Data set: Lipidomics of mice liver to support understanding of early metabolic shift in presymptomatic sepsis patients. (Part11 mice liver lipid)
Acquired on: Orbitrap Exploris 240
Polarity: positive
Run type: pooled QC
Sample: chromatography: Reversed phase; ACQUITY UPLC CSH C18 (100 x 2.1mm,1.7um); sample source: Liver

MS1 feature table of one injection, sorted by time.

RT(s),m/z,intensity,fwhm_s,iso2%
898,704.516,2.1e5,6,-
898,755.550,2.0e5,6,-
898,720.874,2.0e5,7,-
898,824.602,1.8e5,3,-
898,676.660,1.8e5,3,-
898,805.492,1.8e5,7,-
899,816.602,1.7e6,5,-
899,794.620,1.2e6,4,-
899,832.572,5.0e5,5,-
899,885.598,4.2e5,5,-
899,526.432,3.2e5,85,-
899,885.716,2.5e5,5,-
899,875.569,2.4e5,4,-
899,852.676,2.2e5,5,-
899,758.223,2.0e5,6,-
899,856.542,1.9e5,5,-
899,1147.327,1.9e5,6,-
899,1218.365,7.9e5,4,-
899,710.630,3.0e5,5,-
899,1464.990,2.5e5,4,-
899,614.484,2.0e5,47,-
901,1399.267,3.3e5,7,91
904,467.316,1.3e6,4,-
904,455.315,1.3e6,4,-
904,523.378,1.2e6,3,-
904,777.617,1.2e6,4,-
904,1392.472,1.2e6,3,-
904,599.557,1.1e6,4,-
904,671.504,1.1e6,4,-
904,227.449,8.6e5,5,-
904,897.753,8.1e5,5,-
904,591.441,7.2e5,5,-
904,300.145,6.8e5,427,-
905,237.112,1.8e6,4,-
905,659.504,1.7e6,3,-
905,509.362,1.5e6,3,-
905,778.623,1.3e6,3,-
905,399.253,1.3e6,4,-
905,885.599,1.2e6,5,-
905,331.190,1.1e6,5,-
